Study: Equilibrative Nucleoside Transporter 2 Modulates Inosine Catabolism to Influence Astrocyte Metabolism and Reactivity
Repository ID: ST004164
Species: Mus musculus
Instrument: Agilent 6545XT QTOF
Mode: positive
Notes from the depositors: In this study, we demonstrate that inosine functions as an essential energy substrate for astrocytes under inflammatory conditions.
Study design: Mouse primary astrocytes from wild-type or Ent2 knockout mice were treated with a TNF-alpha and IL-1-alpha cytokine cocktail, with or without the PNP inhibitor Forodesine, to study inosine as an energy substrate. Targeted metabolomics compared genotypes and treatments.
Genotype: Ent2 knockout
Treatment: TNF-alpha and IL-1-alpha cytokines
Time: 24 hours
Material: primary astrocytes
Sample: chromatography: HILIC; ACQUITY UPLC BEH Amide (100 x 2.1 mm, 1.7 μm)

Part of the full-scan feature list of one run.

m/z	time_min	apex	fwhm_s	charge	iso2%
695.357	0.80	1.2e4	2	1	-
675.259	0.80	2.1e3	2	-	-
659.285	0.80	1.8e3	2	1	-
654.331	0.81	2.1e4	2	1	3
589.326	0.81	4.4e3	2	1	-
637.304	0.81	2.6e3	2	1	-
371.100	0.82	4.6e3	3	1	13
463.129	0.82	4.6e3	2	1	20
531.273	0.82	3.5e3	3	1	-
223.063	0.82	3.1e3	3	-	-
554.174	0.82	2.5e3	3	1	34
543.342	0.82	2.2e3	2	-	-
548.299	0.82	2.2e3	3	1	-
444.378	0.82	2.1e3	2	-	-
434.312	0.83	5.0e4	2	1	-
491.359	0.83	1.9e4	1	-	-
473.264	0.83	1.5e4	2	1	-
398.241	0.83	1.3e4	2	1	-
297.082	0.83	2.6e3	3	1	-
437.193	0.83	2.1e3	2	-	-
393.287	0.84	5.6e5	2	1	1
376.260	0.84	2.7e5	2	1	1
119.086	0.84	6.0e3	3	1	-
415.212	0.85	7.0e4	3	1	2
432.237	0.85	2.0e4	3	1	3
135.081	0.85	2.6e3	3	-	-
721.926	0.85	2.1e3	8	-	-
281.137	0.85	1.9e3	3	-	-
723.923	0.85	1.6e3	8	-	-
135.017	0.85	5.9e3	18	-	-
288.289	0.85	2.8e3	3	1	-
368.982	0.85	2.6e3	9	-	-
487.961	0.85	1.6e3	8	-	-
370.978	0.91	2.6e3	9	-	-
124.024	0.93	2.2e3	4	-	-
273.166	0.93	2.1e3	2	-	-
215.125	0.94	4.4e3	4	1	-
98.975	0.94	4.4e3	5	-	-
82.998	0.95	1.9e3	5	-	-
157.083	0.98	4.3e3	6	1	-
224.128	1.00	5.9e3	13	1	-
118.086	1.03	2.5e3	16	-	-
192.160	1.09	1.9e4	12	-	-
174.148	1.09	3.9e3	12	-	-
139.087	1.09	2.1e3	4	-	-
181.026	1.10	3.6e3	10	-	-
217.104	1.10	3.3e3	4	-	-
283.174	1.10	2.0e3	4	-	-
125.071	1.10	1.6e4	4	-	-
195.123	1.10	4.5e3	5	1	-
89.059	1.10	2.8e3	5	-	-
314.989	1.11	5.5e3	3	1	9
239.148	1.11	3.7e3	4	1	-
157.097	1.11	3.4e3	3	-	-
312.977	1.12	1.1e5	3	1	7
344.019	1.12	1.8e4	3	1	9
298.096	1.12	9.1e3	3	1	4
136.062	1.12	2.7e3	3	-	-
346.032	1.12	2.2e3	4	-	-
187.053	1.12	2.0e3	4	-	-
164.143	1.24	3.0e3	4	-	-
157.083	1.25	3.3e4	4	1	-
387.101	1.25	2.4e3	4	1	-
199.984	1.25	5.1e5	6	1	5
122.097	1.25	2.8e5	4	1	-
174.004	1.25	6.6e4	6	1	6
253.008	1.25	4.9e4	4	1	5
142.962	1.25	3.6e4	5	1	6
99.081	1.25	1.8e3	27	-	-
231.026	1.26	1.4e6	6	1	6
156.139	1.26	9.8e4	4	1	-
136.112	1.26	3.3e4	4	1	-
192.160	1.26	2.9e4	5	1	-
116.016	1.26	2.4e4	6	-	-
142.122	1.26	2.2e4	4	1	-
116.107	1.26	2.0e4	5	1	-
116.983	1.26	1.1e4	6	1	7
58.065	1.26	8.7e3	5	-	-
84.974	1.26	6.5e3	6	-	-
268.981	1.26	3.6e3	3	-	-
108.080	1.26	3.2e3	4	-	-
386.155	1.26	3.1e3	4	1	-
114.967	1.26	2.7e3	6	-	-
97.065	1.26	2.1e3	19	-	-
150.128	1.27	8.2e3	4	1	-
124.087	1.27	4.3e3	4	-	-
121.088	1.27	3.0e3	4	-	-
70.029	1.27	2.9e3	3	-	-
180.175	1.27	2.0e3	4	-	-
96.068	1.28	5.1e3	4	-	-
101.071	1.28	2.1e3	4	-	-
119.086	1.28	1.6e3	3	-	-
138.091	1.29	2.8e4	2	1	-
111.091	1.29	1.4e4	2	1	-
130.086	1.29	6.2e3	2	-	-
247.020	1.29	4.7e3	2	-	-
244.263	1.29	3.3e3	2	-	-
196.169	1.29	2.8e3	2	-	-
122.072	1.29	2.1e3	2	-	-
100.075	1.29	1.9e3	5	-	-
281.160	1.29	1.6e3	2	-	-
312.978	1.30	1.3e6	2	1	6
344.020	1.30	5.8e5	2	1	13
366.001	1.30	1.5e5	2	1	-
195.123	1.30	9.5e4	2	1	-
239.149	1.30	8.2e4	2	1	-
123.055	1.30	4.3e4	2	1	-
283.175	1.30	3.9e4	2	1	-
89.060	1.30	3.2e4	2	1	4
187.053	1.30	2.6e4	2	-	-
217.104	1.30	2.0e4	2	1	-
388.254	1.30	2.0e4	2	-	-
228.116	1.30	1.7e4	2	1	3
432.279	1.30	1.7e4	2	-	-
133.086	1.30	1.5e4	2	-	-
367.132	1.30	1.4e4	2	-	-
83.060	1.30	1.3e4	4	1	4
229.009	1.30	1.1e4	3	1	-
476.305	1.30	1.1e4	2	-	-
286.997	1.30	1.1e4	2	1	9
327.200	1.30	1.0e4	2	-	-
300.201	1.30	1.0e4	2	-	-
502.292	1.30	9.9e3	2	1	-
400.342	1.30	8.8e3	2	1	-
202.179	1.30	8.5e3	2	-	-
520.332	1.30	8.1e3	2	-	-
97.076	1.30	7.3e3	3	-	-
261.130	1.30	7.0e3	2	-	-
140.081	1.30	5.9e3	1	-	-
564.357	1.30	5.2e3	2	-	-
459.118	1.30	4.8e3	2	-	-
177.112	1.30	4.7e3	2	-	-
115.087	1.30	4.5e3	2	-	-
110.071	1.30	4.5e3	6	-	-
312.046	1.30	4.3e3	2	-	-
347.018	1.30	4.2e3	2	-	-
143.081	1.30	3.5e3	2	-	-
348.030	1.30	3.5e3	2	-	-
393.150	1.30	3.3e3	1	-	-
300.277	1.30	3.3e3	2	2	-
134.082	1.30	3.2e3	2	-	-
297.100	1.30	3.2e3	2	-	-
305.157	1.30	3.0e3	1	-	-
213.032	1.30	3.0e3	2	-	-
95.060	1.30	2.9e3	2	-	-
139.123	1.30	2.4e3	3	-	-
197.074	1.30	2.4e3	2	-	-
604.352	1.30	2.1e3	1	-	-
147.988	1.30	2.1e3	2	-	-
648.378	1.30	2.0e3	1	-	-
652.409	1.30	1.9e3	2	-	-
528.306	1.30	1.6e3	1	-	-
125.071	1.30	2.1e5	2	-	-
157.097	1.30	7.3e4	2	1	-
402.071	1.30	2.2e4	2	1	12
381.974	1.30	1.6e4	2	1	14
108.044	1.30	1.2e4	2	1	-
82.065	1.30	1.2e4	2	-	-
126.071	1.30	1.0e4	2	1	-
257.971	1.30	9.0e3	2	1	-
151.096	1.30	8.4e3	2	-	-
368.013	1.30	7.3e3	2	-	-
80.050	1.30	7.3e3	2	-	-
119.037	1.30	5.6e3	2	-	-
99.055	1.30	5.5e3	2	-	-
140.071	1.30	4.3e3	2	-	-
59.060	1.30	3.6e3	3	-	-
77.017	1.30	2.6e3	2	-	-
82.029	1.30	2.3e3	3	-	-
85.040	1.30	1.7e3	2	-	-
131.027	1.30	1.6e3	2	-	-
298.098	1.31	3.2e5	2	1	2
136.062	1.31	6.0e4	2	1	-
314.989	1.31	5.7e4	3	-	-
117.023	1.31	5.5e4	2	-	-
81.045	1.31	6.1e3	3	-	-
173.078	1.31	5.7e3	3	-	-
75.001	1.31	3.1e3	2	-	-
259.950	1.31	2.7e3	2	-	-
119.018	1.31	1.9e3	2	-	-
111.055	1.32	4.7e4	5	-	-
82.052	1.32	9.6e3	4	-	-
130.159	1.32	2.2e3	4	-	-
226.100	1.33	1.8e3	3	-	-
253.202	1.35	3.6e3	5	-	-
132.065	1.35	2.5e3	6	-	-
100.039	1.35	2.0e3	6	-	-
98.975	1.36	1.6e3	40	-	-
175.053	1.37	6.5e3	5	1	-
125.107	1.37	2.0e3	33	-	-
226.180	1.38	1.2e4	3	1	-
266.172	1.38	4.0e3	3	1	-
174.075	1.39	8.2e3	6	1	-
206.101	1.39	2.1e3	6	-	-
244.190	1.39	1.7e3	3	-	-
255.181	1.43	3.2e4	4	1	1
181.109	1.43	1.8e4	6	1	-
386.084	1.44	2.5e4	4	1	5
224.128	1.45	3.3e3	36	-	-
74.060	1.45	2.5e3	7	-	-
314.992	1.46	4.7e3	4	1	11
346.034	1.46	3.5e3	4	1	12
167.093	1.47	2.3e5	6	1	-
81.045	1.47	1.2e4	7	-	-
139.097	1.47	8.5e3	6	-	-
122.072	1.47	3.3e3	7	-	-
118.086	1.49	2.3e3	36	-	-
284.994	1.50	2.3e3	8	-	-
86.096	1.50	1.8e3	35	-	-
132.012	1.51	3.3e4	7	1	3
203.223	1.55	9.1e3	32	-	-
84.045	1.62	1.9e3	9	-	-
143.081	1.63	2.9e4	8	1	-
108.044	1.63	3.5e3	8	-	-
82.065	1.63	2.7e3	10	-	-
150.055	1.64	3.1e3	11	1	-
125.071	1.65	2.2e4	9	-	-
126.055	1.65	3.1e3	9	-	-
144.927	1.65	1.9e3	18	-	-
80.050	1.66	1.7e3	8	-	-
136.063	1.69	1.1e6	9	1	-
119.035	1.69	3.2e4	8	1	-
109.051	1.69	5.0e3	9	-	-
92.024	1.70	3.2e3	8	-	-
260.185	1.73	3.3e3	12	-	-
196.082	1.75	2.0e3	8	-	-
58.065	1.77	2.4e3	12	-	-
268.103	1.78	2.0e4	11	1	-
138.066	1.78	3.0e3	11	-	-
99.081	1.78	2.7e3	11	-	-
128.953	1.78	2.2e3	18	-	-
197.103	1.78	2.0e3	5	-	-
150.112	1.79	1.8e3	8	-	-
103.051	1.80	2.0e3	3	-	-
115.123	1.81	2.4e3	28	-	-
72.081	1.82	6.3e3	33	1	-
127.123	1.82	3.4e3	28	-	-
215.223	1.83	3.2e4	4	1	-
84.081	1.83	2.5e4	29	1	-
158.165	1.83	2.4e4	26	1	-
227.223	1.83	2.0e4	18	1	-
146.165	1.83	1.9e4	32	1	-
129.138	1.83	1.1e4	32	-	-
89.108	1.83	8.2e3	27	-	-
112.112	1.83	4.0e3	32	-	-
141.138	1.83	3.6e3	26	1	-
98.096	1.84	4.6e3	28	-	-
226.082	1.84	2.0e3	8	-	-
247.074	1.84	1.6e3	10	-	-
114.067	1.84	6.2e5	9	1	-
159.028	1.85	1.4e4	4	1	-
121.040	1.85	3.0e3	11	-	-
112.051	1.85	2.7e3	10	-	-
116.107	1.86	4.9e3	11	-	-
239.015	1.86	2.5e3	10	-	-
127.073	1.87	4.1e3	3	-	-
103.086	1.87	1.6e3	5	-	-
137.046	1.88	9.3e5	4	1	-
110.035	1.88	9.0e3	4	-	-
94.040	1.88	3.4e3	4	-	-
246.170	1.88	2.5e3	5	1	-
231.080	1.88	2.4e3	4	-	-
200.047	1.89	2.5e4	2	1	20
154.042	1.89	1.3e4	2	1	25
338.049	1.94	2.1e3	15	-	-
52.087	2.02	1.7e3	13	-	-
105.090	2.04	2.3e3	13	-	-
177.043	2.05	5.2e3	13	-	-
88.064	2.05	2.9e3	12	-	-
179.040	2.06	5.1e3	13	-	-
232.043	2.07	2.0e3	12	-	-
287.044	2.07	1.8e3	14	-	-
285.046	2.08	2.9e3	13	-	-
283.049	2.08	1.6e3	14	-	-
340.047	2.09	1.7e3	15	-	-
112.051	2.11	3.9e3	5	-	-
137.045	2.12	6.3e4	5	1	-
136.062	2.13	2.9e3	12	-	-
114.066	2.13	1.8e3	20	-	-
314.091	2.14	1.7e3	6	-	-
160.042	2.18	3.0e3	5	-	-
199.054	2.18	2.8e3	4	-	-
105.000	2.18	2.4e3	6	-	-
217.064	2.19	1.4e5	4	1	2
100.022	2.19	4.6e4	5	1	4
186.022	2.19	2.2e4	4	1	3
172.006	2.19	1.6e4	5	1	4
114.037	2.19	1.4e4	4	1	4
99.055	2.19	1.2e4	5	-	-
58.995	2.19	4.8e3	5	-	-
155.081	2.19	2.1e3	5	-	-
86.990	2.19	2.0e3	5	-	-
315.111	2.19	1.9e3	5	-	-
56.049	2.19	1.7e3	5	-	-
203.049	2.19	1.5e5	5	1	2
146.027	2.19	2.5e4	5	1	4
201.087	2.19	2.3e4	5	1	-
225.030	2.19	1.2e4	4	1	3
185.038	2.19	8.2e3	5	-	-
126.001	2.19	2.7e3	5	-	-
144.065	2.19	2.2e3	6	-	-
98.060	2.19	2.0e3	7	-	-
223.068	2.19	1.9e3	5	-	-
230.131	2.20	1.7e4	7	1	4
187.089	2.20	2.8e3	7	-	-
216.116	2.20	2.0e3	7	-	-
120.081	2.21	4.0e4	6	1	-
185.074	2.21	9.7e3	7	1	-
103.054	2.21	3.6e3	6	-	-
70.065	2.21	1.7e3	9	-	-
273.175	2.22	1.2e5	7	1	2
232.154	2.22	6.2e3	9	1	-
110.035	2.22	1.9e3	10	-	-
166.086	2.23	4.1e3	6	1	-
77.038	2.23	2.1e3	7	-	-
334.052	2.24	4.6e4	4	1	4
187.071	2.24	5.6e3	7	-	-
356.034	2.24	3.6e3	4	1	10
147.988	2.24	1.8e3	5	-	-
152.057	2.24	3.8e4	9	1	-
168.065	2.25	1.7e3	5	-	-
188.070	2.26	8.4e3	6	1	-
271.085	2.26	8.1e3	4	1	-
135.030	2.26	3.1e3	9	-	-
110.071	2.26	2.4e3	6	-	-
182.055	2.28	4.4e3	4	-	-
159.091	2.28	4.1e3	7	1	-
291.070	2.29	5.0e3	12	-	-
357.133	2.32	5.4e3	10	1	8
174.038	2.32	2.8e3	10	-	-
355.117	2.34	1.7e3	10	1	-
260.070	2.34	2.7e4	4	1	-
282.051	2.34	4.6e3	4	1	-
262.086	2.35	6.6e4	4	1	2
284.067	2.35	5.1e4	4	1	2
244.075	2.35	4.8e4	4	-	-
214.017	2.35	4.0e4	4	1	2
130.050	2.35	2.5e4	4	1	-
231.043	2.35	2.2e4	4	1	3
245.060	2.35	2.1e4	4	-	-
227.048	2.35	1.4e4	4	1	4
84.045	2.35	1.3e4	4	1	-
116.016	2.35	1.1e4	4	1	4
147.077	2.35	6.1e3	4	-	-
133.043	2.35	4.7e3	4	1	-
117.065	2.35	4.5e3	4	-	-
379.114	2.35	4.3e3	9	1	-
116.106	2.35	4.1e3	19	1	-
132.102	2.35	4.1e3	10	1	-
154.133	2.35	3.6e3	11	1	-
185.038	2.35	3.1e3	4	-	-
307.044	2.35	2.8e3	12	1	-
58.065	2.35	2.3e3	33	-	-
196.006	2.35	2.2e3	4	-	-
170.026	2.35	2.0e3	4	-	-
84.974	2.35	2.0e3	5	-	-
103.086	2.35	1.8e3	7	-	-
246.067	2.35	1.8e3	4	-	-
300.040	2.36	4.4e3	4	1	10
223.020	2.38	2.9e3	4	-	-
128.016	2.38	2.3e3	5	-	-
97.065	2.38	1.6e3	21	-	-
112.112	2.39	5.1e3	19	-	-
81.045	2.39	3.5e3	7	-	-
242.099	2.39	3.0e3	4	1	-
303.184	2.39	2.1e3	9	-	-
90.054	2.39	1.7e3	4	-	-
202.106	2.39	1.6e3	5	-	-
112.051	2.39	1.6e4	8	-	-
220.118	2.39	8.3e3	4	1	-
139.097	2.40	4.8e3	8	1	-
500.137	2.41	1.2e4	3	1	6
139.123	2.41	3.6e3	45	-	-
146.165	2.42	9.9e3	20	-	-
138.091	2.43	2.8e3	47	-	-
189.033	2.44	6.3e3	3	1	-
335.106	2.44	2.9e3	3	1	-
150.077	2.44	2.3e3	6	-	-
122.081	2.44	1.9e3	14	-	-
282.119	2.44	3.0e3	5	1	-
187.071	2.45	5.6e3	4	-	-
127.123	2.49	6.0e3	23	-	-
84.081	2.49	4.6e4	24	-	-
86.096	2.49	2.4e4	17	-	-
203.048	2.49	5.1e3	3	-	-
135.068	2.49	3.3e3	4	-	-
216.042	2.50	4.1e4	3	1	21
170.037	2.50	3.8e4	3	1	25
129.139	2.50	1.3e4	19	-	-
199.016	2.50	1.1e4	3	1	24
89.108	2.50	1.1e4	38	1	-
227.187	2.50	7.4e3	17	-	-
157.004	2.50	6.6e3	4	-	-
203.223	2.50	5.8e3	17	-	-
342.122	2.50	4.5e3	2	1	-
159.002	2.50	1.7e3	4	-	-
181.005	2.50	1.6e3	5	-	-
227.223	2.51	3.7e4	39	1	-
215.223	2.51	3.4e4	16	-	-
158.118	2.51	4.4e3	9	1	-
